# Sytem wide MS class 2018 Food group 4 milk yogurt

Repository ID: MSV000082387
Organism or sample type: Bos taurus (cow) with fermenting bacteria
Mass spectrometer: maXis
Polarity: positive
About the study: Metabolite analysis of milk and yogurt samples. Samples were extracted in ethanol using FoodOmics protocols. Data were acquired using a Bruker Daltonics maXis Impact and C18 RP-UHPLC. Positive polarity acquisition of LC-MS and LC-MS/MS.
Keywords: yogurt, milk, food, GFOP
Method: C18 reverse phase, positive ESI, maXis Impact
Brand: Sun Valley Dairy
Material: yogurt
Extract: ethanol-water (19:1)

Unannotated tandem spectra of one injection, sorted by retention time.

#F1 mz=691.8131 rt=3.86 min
mz:86.095 int:12, mz:129.099 int:10, mz:136.074 int:100, mz:137.076 int:11, mz:182.078 int:8, mz:227.113 int:11, mz:233.087 int:9, mz:244.134 int:14, mz:250.114 int:16, mz:345.142 int:19, mz:369.170 int:10, mz:407.197 int:14, mz:527.287 int:28, mz:591.282 int:13

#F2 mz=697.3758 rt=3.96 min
mz:86.097 int:15, mz:175.118 int:16, mz:201.123 int:49, mz:229.117 int:22, mz:387.273 int:16, mz:477.791 int:16, mz:491.787 int:22, mz:534.334 int:23, mz:590.876 int:15, mz:628.415 int:17, mz:648.388 int:100, mz:648.889 int:86, mz:649.393 int:28, mz:697.377 int:69

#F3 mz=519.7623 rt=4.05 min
mz:70.066 int:12, mz:129.102 int:9, mz:144.081 int:8, mz:146.061 int:21, mz:159.091 int:18, mz:159.111 int:10, mz:183.149 int:11, mz:187.106 int:7, mz:188.070 int:100, mz:189.074 int:14, mz:193.096 int:7, mz:205.097 int:23, mz:211.144 int:9, mz:294.146 int:12

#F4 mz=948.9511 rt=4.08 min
mz:129.102 int:75, mz:187.109 int:100, mz:243.110 int:69, mz:299.209 int:54, mz:333.121 int:52, mz:341.182 int:55, mz:498.196 int:82, mz:581.273 int:78, mz:611.282 int:49, mz:825.904 int:66, mz:840.409 int:80, mz:840.917 int:78, mz:946.002 int:66, mz:946.503 int:72

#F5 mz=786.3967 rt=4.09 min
mz:129.102 int:16, mz:132.077 int:27, mz:187.108 int:19, mz:226.082 int:22, mz:233.128 int:23, mz:243.108 int:100, mz:244.120 int:14, mz:261.123 int:36, mz:390.177 int:70, mz:391.180 int:17, mz:424.186 int:25, mz:495.223 int:18, mz:503.260 int:14, mz:623.318 int:17

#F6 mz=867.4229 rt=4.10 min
mz:129.102 int:100, mz:187.108 int:79, mz:233.127 int:52, mz:261.123 int:59, mz:321.119 int:59, mz:333.117 int:47, mz:351.129 int:69, mz:369.140 int:49, mz:424.187 int:59, mz:498.198 int:45, mz:623.316 int:49, mz:825.901 int:48, mz:840.404 int:48, mz:840.908 int:57

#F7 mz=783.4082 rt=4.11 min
mz:129.102 int:15, mz:132.077 int:29, mz:187.108 int:19, mz:226.082 int:23, mz:233.128 int:25, mz:243.109 int:100, mz:244.128 int:31, mz:261.123 int:36, mz:373.150 int:13, mz:390.177 int:69, mz:391.179 int:13, mz:424.186 int:28, mz:495.223 int:19, mz:623.317 int:19

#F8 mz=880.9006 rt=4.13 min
mz:212.102 int:22, mz:217.082 int:22, mz:235.094 int:35, mz:257.136 int:54, mz:349.137 int:35, mz:388.146 int:24, mz:534.224 int:34, mz:604.217 int:23, mz:605.252 int:40, mz:622.233 int:48, mz:690.345 int:29, mz:718.338 int:100, mz:719.341 int:46, mz:832.368 int:50

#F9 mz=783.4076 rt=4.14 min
mz:129.102 int:14, mz:132.077 int:23, mz:136.076 int:19, mz:187.108 int:15, mz:217.134 int:16, mz:226.083 int:20, mz:233.129 int:25, mz:243.109 int:100, mz:244.128 int:42, mz:261.121 int:34, mz:373.150 int:14, mz:390.177 int:66, mz:424.188 int:24, mz:495.224 int:20

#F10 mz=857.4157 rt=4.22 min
mz:101.072 int:8, mz:220.092 int:6, mz:297.118 int:14, mz:298.121 int:15, mz:341.184 int:10, mz:398.179 int:8, mz:426.176 int:100, mz:427.183 int:28, mz:432.249 int:8, mz:497.252 int:12, mz:525.247 int:72, mz:526.249 int:14, mz:638.333 int:22, mz:725.369 int:8

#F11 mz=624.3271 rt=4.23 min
mz:120.081 int:4, mz:217.134 int:2, mz:219.149 int:3, mz:455.986 int:2, mz:475.994 int:3, mz:477.990 int:4, mz:540.005 int:11, mz:558.016 int:3, mz:622.029 int:100

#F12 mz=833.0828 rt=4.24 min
mz:120.081 int:5, mz:147.075 int:7, mz:244.129 int:48, mz:245.132 int:10, mz:278.152 int:6, mz:296.160 int:10, mz:341.183 int:100, mz:342.186 int:21, mz:351.205 int:5, mz:367.239 int:6, mz:395.230 int:10, mz:526.265 int:9, mz:673.338 int:6, mz:742.368 int:5

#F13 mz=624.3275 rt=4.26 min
mz:393.971 int:2, mz:455.988 int:2, mz:475.993 int:3, mz:477.990 int:4, mz:540.006 int:12, mz:558.017 int:4, mz:622.029 int:100

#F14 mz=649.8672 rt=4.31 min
mz:101.072 int:18, mz:136.076 int:100, mz:137.079 int:9, mz:183.150 int:12, mz:211.146 int:11, mz:231.171 int:18, mz:235.145 int:20, mz:263.142 int:11, mz:339.204 int:31, mz:435.242 int:9, mz:483.264 int:11, mz:502.268 int:9, mz:513.273 int:11, mz:531.282 int:13

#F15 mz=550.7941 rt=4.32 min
mz:136.076 int:40, mz:155.082 int:38, mz:183.150 int:25, mz:213.088 int:24, mz:217.133 int:22, mz:230.114 int:100, mz:231.117 int:16, mz:235.145 int:31, mz:240.170 int:15, mz:245.128 int:27, mz:252.135 int:17, mz:263.142 int:15, mz:337.225 int:44, mz:365.217 int:27

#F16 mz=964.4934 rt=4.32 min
mz:244.130 int:100, mz:245.132 int:19, mz:279.135 int:14, mz:281.149 int:14, mz:299.162 int:16, mz:309.144 int:24, mz:327.157 int:17, mz:378.204 int:20, mz:408.213 int:38, mz:571.275 int:15, mz:652.345 int:14, mz:955.488 int:20, mz:955.993 int:23, mz:956.489 int:15

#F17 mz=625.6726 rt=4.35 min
mz:120.081 int:15, mz:129.104 int:4, mz:279.171 int:5, mz:393.972 int:6, mz:455.987 int:4, mz:475.994 int:5, mz:477.989 int:7, mz:540.008 int:19, mz:541.009 int:8, mz:558.017 int:7, mz:593.809 int:4, mz:622.030 int:100, mz:623.033 int:74, mz:624.035 int:12

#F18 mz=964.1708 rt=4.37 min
mz:129.102 int:73, mz:136.075 int:74, mz:187.107 int:100, mz:233.128 int:69, mz:261.124 int:92, mz:299.139 int:58, mz:315.202 int:46, mz:424.186 int:64, mz:495.224 int:57, mz:623.319 int:62, mz:780.912 int:51, mz:781.414 int:55, mz:809.420 int:69, mz:883.432 int:49

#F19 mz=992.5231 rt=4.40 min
mz:129.102 int:62, mz:185.129 int:56, mz:187.108 int:90, mz:261.123 int:50, mz:315.203 int:50, mz:357.151 int:41, mz:424.187 int:45, mz:495.223 int:44, mz:623.320 int:65, mz:801.423 int:42, mz:809.418 int:67, mz:883.433 int:44, mz:914.505 int:40, mz:992.522 int:100

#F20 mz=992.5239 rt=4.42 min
mz:129.103 int:81, mz:185.128 int:71, mz:187.109 int:100, mz:261.124 int:66, mz:315.202 int:65, mz:357.152 int:45, mz:424.187 int:62, mz:495.224 int:55, mz:623.317 int:71, mz:654.360 int:43, mz:809.418 int:73, mz:883.432 int:48, mz:914.508 int:45, mz:992.521 int:93

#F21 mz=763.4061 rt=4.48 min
mz:130.051 int:5, mz:147.077 int:21, mz:212.103 int:5, mz:217.134 int:5, mz:227.103 int:6, mz:244.130 int:100, mz:245.131 int:15, mz:263.142 int:5, mz:281.126 int:5, mz:337.224 int:12, mz:360.190 int:5, mz:365.218 int:14, mz:609.341 int:6, mz:655.340 int:5

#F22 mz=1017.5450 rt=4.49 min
mz:231.114 int:7, mz:323.172 int:10, mz:410.203 int:8, mz:475.237 int:5, mz:491.263 int:6, mz:509.271 int:6, mz:543.312 int:7, mz:640.365 int:100, mz:641.370 int:41, mz:642.373 int:10, mz:787.433 int:19, mz:788.439 int:13, mz:886.455 int:12, mz:1017.544 int:42

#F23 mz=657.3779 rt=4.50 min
mz:86.098 int:40, mz:183.150 int:56, mz:211.144 int:38, mz:231.171 int:100, mz:395.208 int:66, mz:404.727 int:36, mz:410.212 int:44, mz:419.218 int:63, mz:419.720 int:42, mz:443.733 int:42, mz:458.736 int:41, mz:467.744 int:43, mz:500.276 int:48, mz:515.280 int:37

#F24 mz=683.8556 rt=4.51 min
mz:120.080 int:100, mz:129.103 int:31, mz:186.127 int:24, mz:217.134 int:47, mz:219.150 int:73, mz:220.152 int:20, mz:227.102 int:30, mz:245.127 int:22, mz:247.143 int:66, mz:326.173 int:32, mz:403.211 int:20, mz:480.245 int:22, mz:525.265 int:19, mz:560.782 int:20

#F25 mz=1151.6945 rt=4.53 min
mz:410.257 int:1, mz:455.274 int:1, mz:475.216 int:1, mz:583.329 int:1, mz:682.393 int:2, mz:683.397 int:1, mz:1048.550 int:1, mz:1049.061 int:1, mz:1052.617 int:1, mz:1134.675 int:1, mz:1138.587 int:1, mz:1147.089 int:1, mz:1151.695 int:100

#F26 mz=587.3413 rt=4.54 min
mz:70.067 int:9, mz:155.082 int:12, mz:183.149 int:6, mz:216.125 int:6, mz:295.142 int:5, mz:329.153 int:5, mz:392.193 int:6, mz:458.264 int:7, mz:481.266 int:6, mz:504.213 int:5, mz:537.809 int:29, mz:538.307 int:20, mz:538.812 int:7, mz:587.340 int:100

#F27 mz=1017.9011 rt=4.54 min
mz:120.080 int:7, mz:323.172 int:11, mz:530.296 int:6, mz:543.314 int:7, mz:640.368 int:100, mz:641.372 int:28, mz:642.370 int:8, mz:643.376 int:6, mz:681.911 int:6, mz:787.389 int:8, mz:787.438 int:17, mz:788.437 int:6, mz:886.452 int:8, mz:1017.903 int:8

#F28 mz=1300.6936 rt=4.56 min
mz:230.116 int:7, mz:300.193 int:10, mz:337.224 int:11, mz:365.220 int:22, mz:594.325 int:100, mz:595.327 int:30, mz:596.331 int:6, mz:609.341 int:11, mz:838.447 int:36, mz:839.448 int:15, mz:1001.517 int:9, mz:1071.592 int:10, mz:1072.592 int:9, mz:1300.695 int:71

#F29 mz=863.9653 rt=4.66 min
mz:147.077 int:16, mz:173.129 int:4, mz:201.124 int:11, mz:227.103 int:5, mz:244.129 int:100, mz:245.132 int:15, mz:299.136 int:4, mz:300.192 int:13, mz:337.224 int:7, mz:365.219 int:8, mz:463.255 int:4, mz:609.339 int:5, mz:655.340 int:6, mz:776.428 int:4

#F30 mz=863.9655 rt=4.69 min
mz:147.077 int:18, mz:173.128 int:5, mz:201.124 int:12, mz:227.103 int:5, mz:244.129 int:100, mz:245.131 int:14, mz:281.125 int:4, mz:299.135 int:5, mz:300.192 int:15, mz:337.225 int:8, mz:365.218 int:9, mz:609.339 int:6, mz:655.342 int:5, mz:776.430 int:4

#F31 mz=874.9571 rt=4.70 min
mz:120.080 int:9, mz:136.076 int:7, mz:147.076 int:28, mz:173.128 int:7, mz:201.122 int:19, mz:217.130 int:9, mz:227.103 int:7, mz:244.129 int:100, mz:245.132 int:13, mz:299.135 int:5, mz:300.192 int:18, mz:301.196 int:7, mz:365.221 int:6, mz:463.262 int:6

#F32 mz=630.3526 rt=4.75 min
mz:110.071 int:12, mz:183.149 int:7, mz:187.108 int:36, mz:215.101 int:8, mz:223.158 int:7, mz:229.155 int:100, mz:230.157 int:13, mz:244.091 int:6, mz:251.152 int:7, mz:344.147 int:10, mz:458.189 int:12, mz:494.236 int:6, mz:571.268 int:9, mz:607.318 int:6

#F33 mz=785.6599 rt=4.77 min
mz:110.072 int:16, mz:171.076 int:14, mz:183.149 int:18, mz:189.087 int:18, mz:211.145 int:13, mz:217.083 int:24, mz:217.118 int:52, mz:218.123 int:7, mz:251.149 int:9, mz:314.170 int:100, mz:315.174 int:23, mz:583.322 int:8, mz:706.384 int:8, mz:742.366 int:8

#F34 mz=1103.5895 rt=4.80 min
mz:372.156 int:19, mz:400.150 int:32, mz:441.307 int:36, mz:499.183 int:35, mz:511.184 int:21, mz:529.192 int:59, mz:980.038 int:36, mz:980.540 int:34, mz:981.041 int:26, mz:995.045 int:87, mz:995.547 int:100, mz:996.050 int:64, mz:996.549 int:29, mz:1103.588 int:21

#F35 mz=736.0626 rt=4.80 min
mz:86.097 int:51, mz:169.134 int:26, mz:231.171 int:100, mz:276.097 int:31, mz:289.118 int:28, mz:342.146 int:35, mz:370.141 int:33, mz:372.156 int:28, mz:382.141 int:23, mz:400.151 int:47, mz:499.182 int:56, mz:511.185 int:21, mz:529.190 int:60, mz:711.396 int:27

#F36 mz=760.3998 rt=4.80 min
mz:70.067 int:15, mz:110.072 int:27, mz:183.149 int:26, mz:187.107 int:50, mz:211.144 int:15, mz:215.101 int:12, mz:217.118 int:64, mz:296.165 int:14, mz:314.171 int:100, mz:315.173 int:20, mz:458.186 int:12, mz:564.810 int:12, mz:708.333 int:23, mz:742.871 int:13

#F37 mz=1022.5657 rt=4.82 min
mz:370.141 int:35, mz:400.152 int:36, mz:441.310 int:42, mz:499.185 int:54, mz:529.195 int:70, mz:980.043 int:33, mz:980.544 int:38, mz:995.048 int:91, mz:995.549 int:100, mz:996.051 int:63, mz:996.552 int:29, mz:1013.059 int:24, mz:1013.561 int:33, mz:1022.567 int:41

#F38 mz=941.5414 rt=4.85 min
mz:136.076 int:47, mz:181.098 int:29, mz:292.131 int:77, mz:421.175 int:61, mz:441.310 int:25, mz:617.296 int:15, mz:730.381 int:19, mz:730.957 int:21, mz:731.458 int:17, mz:825.958 int:19, mz:826.460 int:17, mz:882.500 int:15, mz:883.002 int:15, mz:941.541 int:100

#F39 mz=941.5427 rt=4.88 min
mz:136.077 int:65, mz:169.135 int:19, mz:181.099 int:41, mz:197.129 int:19, mz:211.146 int:19, mz:231.172 int:18, mz:292.131 int:100, mz:421.175 int:73, mz:422.178 int:18, mz:441.310 int:29, mz:730.382 int:20, mz:730.958 int:20, mz:731.460 int:21, mz:941.542 int:81

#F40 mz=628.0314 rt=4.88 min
mz:70.066 int:9, mz:86.098 int:24, mz:136.077 int:100, mz:137.079 int:10, mz:169.135 int:26, mz:181.099 int:54, mz:183.151 int:15, mz:197.130 int:21, mz:231.171 int:26, mz:258.109 int:11, mz:275.105 int:16, mz:292.132 int:67, mz:293.134 int:11, mz:421.175 int:30

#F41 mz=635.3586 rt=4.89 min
mz:136.077 int:100, mz:137.079 int:18, mz:147.045 int:10, mz:169.137 int:19, mz:181.099 int:35, mz:183.151 int:12, mz:197.131 int:20, mz:211.143 int:9, mz:230.118 int:9, mz:231.174 int:14, mz:258.110 int:11, mz:275.106 int:13, mz:292.132 int:29, mz:421.175 int:21

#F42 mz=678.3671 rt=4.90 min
mz:120.082 int:16, mz:166.088 int:21, mz:199.110 int:38, mz:217.136 int:14, mz:227.105 int:100, mz:265.157 int:21, mz:326.175 int:31, mz:359.710 int:15, mz:491.254 int:25, mz:522.324 int:13, mz:550.320 int:18, mz:593.363 int:18, mz:621.357 int:68, mz:622.360 int:29

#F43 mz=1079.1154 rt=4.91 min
mz:357.184 int:32, mz:367.171 int:32, mz:385.180 int:41, mz:441.309 int:34, mz:513.242 int:31, mz:612.274 int:41, mz:624.272 int:24, mz:642.281 int:59, mz:1051.599 int:43, mz:1052.103 int:48, mz:1052.603 int:25, mz:1053.104 int:23, mz:1075.542 int:100, mz:1076.541 int:48

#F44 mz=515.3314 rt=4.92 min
mz:110.073 int:36, mz:183.151 int:21, mz:211.147 int:27, mz:223.155 int:18, mz:233.142 int:12, mz:251.152 int:27, mz:342.243 int:16, mz:347.186 int:36, mz:348.184 int:12, mz:365.197 int:100, mz:366.199 int:22, mz:478.282 int:59, mz:479.287 int:21, mz:489.289 int:12

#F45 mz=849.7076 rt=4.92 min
mz:110.073 int:10, mz:120.083 int:12, mz:147.078 int:9, mz:244.131 int:49, mz:245.134 int:10, mz:251.153 int:9, mz:296.164 int:8, mz:341.186 int:100, mz:342.189 int:22, mz:347.187 int:8, mz:365.197 int:37, mz:366.202 int:8, mz:395.231 int:11, mz:478.282 int:19

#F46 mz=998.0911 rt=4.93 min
mz:136.077 int:16, mz:249.163 int:26, mz:258.112 int:43, mz:277.158 int:21, mz:292.133 int:15, mz:405.219 int:58, mz:441.313 int:29, mz:534.263 int:50, mz:535.266 int:16, mz:730.962 int:14, mz:843.472 int:16, mz:882.506 int:16, mz:883.006 int:16, mz:998.091 int:100

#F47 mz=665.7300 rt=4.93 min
mz:86.098 int:59, mz:101.072 int:31, mz:136.078 int:100, mz:169.136 int:47, mz:183.152 int:28, mz:197.131 int:38, mz:230.116 int:25, mz:231.173 int:79, mz:249.163 int:96, mz:258.112 int:63, mz:277.158 int:46, mz:292.134 int:38, mz:405.219 int:69, mz:534.264 int:51

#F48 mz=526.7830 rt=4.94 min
mz:120.082 int:100, mz:121.086 int:10, mz:166.088 int:26, mz:169.099 int:18, mz:199.109 int:24, mz:217.136 int:39, mz:219.152 int:40, mz:227.105 int:60, mz:245.131 int:35, mz:247.147 int:23, mz:316.168 int:10, mz:318.184 int:12, mz:326.176 int:15, mz:471.228 int:13

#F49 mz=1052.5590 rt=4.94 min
mz:217.136 int:15, mz:227.105 int:31, mz:245.128 int:19, mz:326.176 int:31, mz:471.230 int:19, mz:491.256 int:100, mz:492.258 int:23, mz:562.310 int:17, mz:570.298 int:16, mz:735.380 int:86, mz:736.383 int:34, mz:806.420 int:19, mz:887.479 int:12, mz:1052.557 int:50

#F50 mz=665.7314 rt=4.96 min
mz:86.098 int:70, mz:101.072 int:40, mz:136.078 int:100, mz:169.136 int:42, mz:183.152 int:47, mz:197.132 int:42, mz:231.174 int:68, mz:249.163 int:84, mz:250.168 int:26, mz:258.112 int:80, mz:277.158 int:42, mz:292.134 int:32, mz:405.217 int:54, mz:534.266 int:49

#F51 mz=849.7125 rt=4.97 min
mz:110.073 int:7, mz:120.082 int:11, mz:147.078 int:9, mz:244.133 int:45, mz:245.130 int:7, mz:278.154 int:7, mz:341.187 int:100, mz:342.191 int:19, mz:347.189 int:9, mz:365.199 int:37, mz:366.200 int:9, mz:395.235 int:8, mz:478.285 int:23, mz:526.280 int:8

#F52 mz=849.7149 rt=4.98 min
mz:110.074 int:11, mz:120.083 int:12, mz:147.078 int:9, mz:244.134 int:53, mz:245.135 int:8, mz:251.156 int:9, mz:278.155 int:8, mz:296.167 int:9, mz:341.188 int:100, mz:342.191 int:22, mz:365.201 int:45, mz:366.202 int:8, mz:395.237 int:9, mz:478.284 int:19

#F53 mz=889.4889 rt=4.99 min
mz:86.098 int:7, mz:110.074 int:8, mz:173.132 int:66, mz:174.135 int:9, mz:187.147 int:18, mz:201.127 int:34, mz:215.144 int:9, mz:217.122 int:31, mz:284.165 int:17, mz:302.176 int:21, mz:314.177 int:100, mz:315.179 int:21, mz:341.187 int:10, mz:397.252 int:7

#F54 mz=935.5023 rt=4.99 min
mz:120.083 int:6, mz:147.079 int:7, mz:195.115 int:5, mz:244.133 int:41, mz:245.136 int:8, mz:296.166 int:5, mz:340.168 int:5, mz:341.188 int:100, mz:342.191 int:22, mz:395.237 int:8, mz:488.258 int:5, mz:526.278 int:6, mz:708.342 int:10, mz:821.431 int:8

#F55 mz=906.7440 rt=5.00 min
mz:120.082 int:18, mz:217.137 int:13, mz:244.135 int:39, mz:245.119 int:40, mz:263.142 int:10, mz:314.177 int:16, mz:340.168 int:11, mz:341.189 int:100, mz:342.189 int:27, mz:395.239 int:10, mz:583.331 int:13, mz:584.345 int:9, mz:593.311 int:10, mz:638.357 int:9

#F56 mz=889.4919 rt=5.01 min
mz:110.074 int:11, mz:173.132 int:62, mz:174.135 int:8, mz:187.148 int:19, mz:201.128 int:31, mz:215.144 int:9, mz:217.123 int:33, mz:284.167 int:13, mz:302.177 int:19, mz:314.177 int:100, mz:315.182 int:18, mz:341.189 int:13, mz:363.185 int:6, mz:397.253 int:6

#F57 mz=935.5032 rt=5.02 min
mz:120.082 int:9, mz:147.081 int:10, mz:173.134 int:8, mz:244.135 int:41, mz:245.136 int:9, mz:278.158 int:5, mz:341.190 int:100, mz:342.191 int:22, mz:395.236 int:9, mz:458.201 int:6, mz:488.260 int:6, mz:526.278 int:7, mz:708.350 int:9, mz:821.431 int:8

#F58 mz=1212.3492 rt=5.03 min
mz:245.119 int:100, mz:246.122 int:9, mz:296.201 int:7, mz:342.188 int:9, mz:455.276 int:13, mz:472.304 int:9, mz:583.337 int:44, mz:584.337 int:16, mz:638.367 int:8, mz:801.510 int:6, mz:827.449 int:22, mz:828.448 int:10, mz:887.987 int:6, mz:1032.622 int:9

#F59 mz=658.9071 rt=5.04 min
mz:159.096 int:23, mz:183.154 int:26, mz:188.075 int:85, mz:205.103 int:54, mz:211.150 int:42, mz:251.157 int:100, mz:292.137 int:65, mz:324.238 int:27, mz:364.244 int:100, mz:365.249 int:21, mz:376.208 int:31, mz:421.293 int:20, mz:574.386 int:63, mz:575.388 int:23

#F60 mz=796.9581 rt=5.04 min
mz:86.101 int:21, mz:183.154 int:20, mz:188.076 int:61, mz:205.103 int:65, mz:211.149 int:33, mz:242.157 int:35, mz:292.136 int:100, mz:293.139 int:22, mz:402.190 int:36, mz:420.198 int:36, mz:447.261 int:20, mz:473.228 int:36, mz:586.313 int:40, mz:743.430 int:38
